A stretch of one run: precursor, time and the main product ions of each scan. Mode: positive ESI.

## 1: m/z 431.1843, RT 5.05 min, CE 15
ProductMz           Relative intensity
=======================================
118.0645            45
237.8970            50
248.8447            52
255.1547            999
256.1558            146
344.2275            45
411.0653            51
418.4284            48
431.1892            132

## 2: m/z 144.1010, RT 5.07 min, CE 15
ProductMz           Relative intensity
=======================================
105.0695            440
117.0694            999
131.0493            500
144.0983            899
144.1037            521

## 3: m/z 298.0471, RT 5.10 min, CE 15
ProductMz           Relative intensity
=======================================
105.0679            598
117.0682            681
126.0521            528
136.0602            486
144.0936            667
150.9147            587
155.0846            999
157.1000            500
167.9293            584
172.0840            415
173.1291            487
180.0767            459
181.0894            416
183.1124            625
194.9958            431
204.9118            431
207.0643            584
212.8262            584
220.0777            542
223.0669            403
253.1918            583
253.1993            410

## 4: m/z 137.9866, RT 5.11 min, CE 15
ProductMz           Relative intensity
=======================================
125.0456            999

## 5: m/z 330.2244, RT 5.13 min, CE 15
ProductMz           Relative intensity
=======================================
109.0634            187
123.1153            374
132.9052            451
135.1166            572
144.1004            412
145.0660            220
153.1260            308
169.1185            390
200.0857            468
202.0038            187
210.8731            270
211.8652            242
232.8248            290
237.1658            209
249.8245            288
249.8307            460
250.7889            490
255.1580            382
285.7194            418
290.3499            198
314.6824            198
330.2225            999

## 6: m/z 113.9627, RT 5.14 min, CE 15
ProductMz           Relative intensity
=======================================
107.0478            999

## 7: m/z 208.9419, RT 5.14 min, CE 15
ProductMz           Relative intensity
=======================================
107.0614            315
111.9681            250
121.0776            482
127.0493            731
132.0792            571
132.9014            999
133.0976            321
135.0429            357
140.9653            392
141.0689            369
147.0906            285
149.0606            856
149.0943            410
150.9147            332
152.0601            660
165.0634            339
167.9180            497
175.0063            535
176.8964            464
181.0992            268
190.9306            410
194.1119            589

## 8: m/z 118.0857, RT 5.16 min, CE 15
ProductMz           Relative intensity
=======================================
117.9806            789
118.0844            999

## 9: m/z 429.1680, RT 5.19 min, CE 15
ProductMz           Relative intensity
=======================================
109.0515            63
155.9881            62
176.1038            60
186.0722            60
187.1566            66
235.0705            68
237.0789            62
253.1386            999
255.1541            679
257.1107            212
261.8132            73
268.0154            73
277.8369            75
301.1704            57
314.0916            66
326.7967            57
349.8156            60
366.1252            57
371.2458            112
386.1250            64
405.0713            75
429.1666            64

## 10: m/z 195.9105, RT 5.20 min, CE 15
ProductMz           Relative intensity
=======================================
114.9349            375
120.9532            737
126.9029            246
128.0625            540
128.9086            246
138.9622            999
158.9609            344
165.0697            344
175.9900            442
192.0226            393

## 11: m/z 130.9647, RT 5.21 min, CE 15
ProductMz           Relative intensity
=======================================
100.9573            999
114.5042            666
117.9607            995
124.9615            999

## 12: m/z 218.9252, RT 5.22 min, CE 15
ProductMz           Relative intensity
=======================================
105.0712            471
108.0883            848
115.1245            358
116.9499            565
118.9169            490
118.9237            698
128.9320            584
130.0711            302
131.0113            377
136.9275            603
136.9692            999
147.0766            415
148.0478            415
151.9232            547
161.0874            584
163.0218            320
167.0373            792
167.0751            603
173.0590            415
175.0272            547
183.0375            471
188.8606            320

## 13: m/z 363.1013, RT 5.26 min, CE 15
ProductMz           Relative intensity
=======================================
120.9728            759
137.0051            684
139.0064            684
147.9947            647
151.8490            629
152.9957            666
164.0157            629
168.1012            703
170.0112            629
173.8134            629
188.8611            814
193.9416            647
195.0845            999
239.0377            642
248.8590            666
273.0098            647
275.2062            647
276.9976            666
279.8635            721
306.2203            796
323.0204            721
345.3030            814

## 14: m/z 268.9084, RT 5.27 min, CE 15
ProductMz           Relative intensity
=======================================
121.0619            207
130.9059            233
131.0822            198
132.9036            413
147.9814            267
149.0029            500
149.9062            999
164.9457            233
166.9325            500
169.1039            258
179.0716            301
182.9317            215
190.0936            388
192.9120            465
208.0971            422
208.9009            258
209.0629            301
213.0517            267
213.0954            353
234.9926            301
243.1678            233
254.0628            474

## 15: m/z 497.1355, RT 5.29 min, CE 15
ProductMz           Relative intensity
=======================================
119.0838            90
181.0500            114
237.0249            87
260.0491            93
262.1176            187
316.2647            111
321.0758            126
321.1069            999
321.1602            131
321.1683            101
322.1121            175
322.1734            117
329.8435            90
365.1919            96
377.2292            132
382.8273            102
392.0298            111
403.1329            96
452.1784            141
453.0594            96
459.1473            90
463.3389            123

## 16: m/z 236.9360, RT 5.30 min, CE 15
ProductMz           Relative intensity
=======================================
107.0840            230
124.9498            160
131.0494            229
132.9001            296
132.9040            999
133.9103            439
134.0930            160
136.8954            293
149.9023            338
150.9165            253
151.9194            160
153.0233            593
156.8903            216
162.1043            216
165.0698            237
167.9146            243
168.9221            328
171.9952            209
179.9125            160
180.0820            258
180.0880            174
193.1226            251

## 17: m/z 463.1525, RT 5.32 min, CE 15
ProductMz           Relative intensity
=======================================
287.1227            838
288.1279            145
427.6640            36
463.1514            999

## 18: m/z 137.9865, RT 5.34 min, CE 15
ProductMz           Relative intensity
=======================================
100.9572            539
115.0560            999

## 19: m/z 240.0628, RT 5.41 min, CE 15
ProductMz           Relative intensity
=======================================
105.0668            562
106.9281            916
111.8889            624
123.0781            562
130.0643            375
132.9014            978
136.0780            999
137.0714            479
141.8670            666
151.9190            958
152.9838            479
159.0163            458
160.0969            541
166.0737            416
168.9483            458
171.0797            437
175.0992            645
180.0930            458
191.0757            479
209.0913            603
215.0947            416
223.1895            541

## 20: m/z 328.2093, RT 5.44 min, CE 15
ProductMz           Relative intensity
=======================================
121.0647            44
125.0941            58
137.0848            48
169.0128            48
175.0381            44
209.0923            41
209.8714            999
210.8702            167
223.1103            55
227.8821            447
228.1030            41
228.8860            51
229.2213            64
230.8857            45
239.8768            52
245.8907            104
249.2950            62
249.8258            68
300.1548            49

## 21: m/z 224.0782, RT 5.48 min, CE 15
ProductMz           Relative intensity
=======================================
106.9531            158
114.9491            255
122.9461            152
132.9029            434
133.0308            137
134.8926            127
134.9007            321
140.1437            136
148.9176            145
149.9054            999
150.9161            138
153.0676            186
153.9070            124
156.8913            131
163.9212            179
167.9114            344
178.9779            145
183.1180            131
186.1020            158
205.0149            138
209.9486            193
222.2667            262

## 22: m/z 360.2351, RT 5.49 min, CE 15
ProductMz           Relative intensity
=======================================
119.0464            765
120.9731            375
131.9605            593
132.9597            375
153.1253            999
184.0723            609
187.0054            500
190.9671            968
194.0236            546
199.1302            968
211.0266            937
246.9734            546
257.8528            531
273.1523            578
277.1092            609
281.1912            359
284.0150            406
287.1428            531
290.9682            359
303.8846            390
322.0782            359
333.1421            393

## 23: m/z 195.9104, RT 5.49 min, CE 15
ProductMz           Relative intensity
=======================================
102.0471            624
104.9596            529
114.9348            450
117.9329            392
118.9226            627
119.0159            353
120.9514            390
128.1659            450
138.0628            999
141.0668            680
141.9568            274
156.9669            431
159.0663            372
161.0261            326
167.0823            568

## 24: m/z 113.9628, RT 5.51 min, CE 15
ProductMz           Relative intensity
=======================================
100.5007            999
101.8435            730
105.4619            845
105.9066            999

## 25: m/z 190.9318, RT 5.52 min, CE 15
ProductMz           Relative intensity
=======================================
100.9541            219
104.0638            632
107.0480            760
114.0512            245
115.0500            201
115.0546            999
115.9673            400
134.9393            219
135.0093            335
141.0686            245
152.9032            194
165.0334            348
171.0420            400
178.0744            374
179.0818            335
180.0944            297

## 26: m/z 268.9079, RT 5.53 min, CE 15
ProductMz           Relative intensity
=======================================
121.1016            568
132.9027            637
135.9945            517
137.1062            758
145.1013            551
146.0239            534
147.1139            672
148.0849            482
153.0674            482
155.0854            413
155.8545            394
165.1878            568
166.9339            431
173.1116            413
173.1297            879
183.0789            431
189.0686            792
190.8916            534
210.8793            637
212.8657            586
227.1407            620
248.0144            999

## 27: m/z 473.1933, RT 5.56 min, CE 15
ProductMz           Relative intensity
=======================================
120.9803            356
131.0842            330
162.0533            235
196.0694            269
225.0943            365
230.9987            226
275.0579            304
277.1130            243
278.1106            269
281.1440            443
297.1584            397
297.1670            346
298.0647            243
298.1584            315
298.1725            328
300.1262            330
301.1385            999
301.1589            226
301.8039            243
313.1178            304
357.3947            252
441.1413            304

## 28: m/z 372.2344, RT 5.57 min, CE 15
ProductMz           Relative intensity
=======================================
132.9964            579
161.0594            839
163.0013            999
195.1333            799
203.9564            480
206.9748            699
211.1346            699
211.9267            539
214.0408            519
217.0271            619
221.0646            519
232.8211            500
233.9863            500
237.9913            819
242.0389            659
254.2062            559
275.7940            480
294.9033            719
299.0528            759
308.1220            539
339.1324            659
368.8721            519

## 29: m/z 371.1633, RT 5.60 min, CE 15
ProductMz           Relative intensity
=======================================
123.1146            106
136.9876            87
141.0654            103
163.0009            104
171.0753            111
181.0982            85
195.1316            546
195.1352            999
196.1381            252
199.0207            319
215.0572            82
217.0318            682
222.9513            90
248.3044            129
253.0825            126
265.9483            136
279.2271            93
317.1202            93
333.8481            95
340.9256            113
354.1570            116
371.1642            523

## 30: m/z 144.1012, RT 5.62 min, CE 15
ProductMz           Relative intensity
=======================================
102.0545            606
115.0547            410
117.0700            731
126.0475            999
127.0549            963
144.1004            856

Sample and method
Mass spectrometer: Waters SYNAPT G2-S
